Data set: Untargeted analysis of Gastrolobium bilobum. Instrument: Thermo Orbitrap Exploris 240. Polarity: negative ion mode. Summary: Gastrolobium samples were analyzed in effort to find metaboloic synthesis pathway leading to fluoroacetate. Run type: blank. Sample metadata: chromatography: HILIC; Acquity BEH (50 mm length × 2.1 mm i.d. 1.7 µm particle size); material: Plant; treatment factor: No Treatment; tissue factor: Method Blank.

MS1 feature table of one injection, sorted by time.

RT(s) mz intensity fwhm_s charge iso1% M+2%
26 205.9232 3.6e4 3 - - -
26 355.0831 2.8e4 3 - - -
26 249.9222 4.3e4 2 - - -
26 234.0344 4.2e4 10 - - -
26 145.9497 3.8e4 4 - - -
26 147.9270 3.5e4 11 - - -
26 291.8800 3.5e4 3 - - -
26 145.9308 2.8e4 2 - - -
26 215.8806 8.8e4 2 - - -
26 103.0401 5.6e4 1 - - -
26 102.9319 3.3e4 1 - - -
26 370.8388 3.0e4 1 - - -
26 244.8971 2.7e4 1 - - -
26 356.1716 3.9e4 7 - - -
26 297.8691 3.5e4 4 - - -
26 263.8896 3.4e4 9 - - -
26 203.0747 2.9e4 2 - - -
26 96.0203 4.6e4 4 - - -
26 189.8524 3.3e4 2 - - -
26 130.9366 2.9e4 1 - - -
26 197.8522 4.8e4 1 - - -
26 316.7391 4.6e4 3 - - -
26 227.0535 4.4e4 1 - - -
26 190.9229 3.2e4 2 - - -
26 290.8538 3.0e4 1 - - -
27 173.0455 1.3e5 5 - - -
27 101.9809 3.8e4 6 - - -
27 312.1721 2.8e4 4 - - -
27 168.8362 2.9e4 6 - - -
27 265.1480 4.0e4 3 - - -
27 391.8710 2.9e4 3 - - -
27 342.8773 5.8e4 3 - - -
27 231.9166 4.4e4 38 - - -
27 376.8124 3.9e4 3 - - -
27 165.8945 3.8e4 2 - - -
27 189.9402 3.0e4 1 - - -
27 277.1843 2.9e4 3 - - -
27 316.8744 2.8e4 2 - - -
27 233.9365 1.2e5 31 - - -
27 117.0193 3.5e4 7 - - -
27 294.8307 3.1e4 3 - - -
27 187.0613 3.0e4 2 - - -
27 364.8722 2.8e4 2 - - -
27 183.0663 8.3e4 3 - - -
27 135.9710 3.0e4 5 - - -
27 249.9423 5.3e4 22 - - -
27 372.8083 3.3e4 2 - - -
28 202.0833 7.2e4 1 - - -
28 357.1164 6.6e4 2 - - -
28 231.9469 4.3e4 1 - - -
28 121.0393 3.4e4 2 - - -
28 363.9731 2.9e4 3 - - -
28 394.8905 2.8e4 1 - - -
28 317.8304 5.7e4 15 - - -
28 158.8467 4.5e4 4 - - -
28 119.9076 3.0e4 1 - - -
28 233.9295 1.8e5 50 - - -
28 126.8810 3.5e4 3 - - -
28 98.9558 2.8e4 2 - - -
28 353.8490 2.7e4 1 - - -
28 155.8657 3.5e4 6 - - -
28 316.7391 3.1e4 1 - - -
28 291.8798 2.7e4 2 - - -
29 273.0953 2.1e5 1 - - -
29 167.8367 1.8e5 45 - - -
29 339.0207 9.3e4 2 - - -
29 188.9419 9.2e4 5 - - -
29 243.0622 6.3e4 3 - - -
29 147.9470 3.7e4 11 - - -
29 314.1394 3.4e4 2 - - -
29 249.9221 3.0e4 2 - - -
29 256.1050 2.8e4 1 - - -
29 329.0653 2.7e4 2 - - -
29 278.0681 1.5e5 2 - - -
29 261.0779 1.4e5 2 - - -
29 246.0765 5.3e4 2 - - -
29 96.0204 3.5e4 2 - - -
29 251.0491 3.5e4 2 - - -
29 407.0084 3.4e4 2 - - -
29 277.0517 5.4e4 2 - - -
29 356.0108 3.9e4 1 - - -
29 345.9826 2.9e4 1 - - -
29 306.0579 7.1e4 3 - - -
29 256.0860 6.2e4 2 - - -
29 294.0420 5.0e4 2 - - -
29 227.0546 4.9e4 1 - - -
29 412.1920 3.0e4 2 - - -
29 267.8479 2.7e4 6 - - -
29 245.8948 9.3e4 3 - - -
29 435.1879 4.7e4 1 - - -
29 343.8935 4.4e4 14 - - -
29 215.0925 4.2e4 3 - - -
29 161.0456 3.7e4 4 - - -
29 242.1763 2.7e4 1 - - -
29 243.8993 2.2e5 4 - - -
29 321.9038 3.7e4 3 - - -
29 221.8746 3.4e4 3 - - -
29 214.8732 3.3e4 1 - - -
29 219.8454 3.3e4 6 - - -
29 245.8750 2.7e4 2 - - -
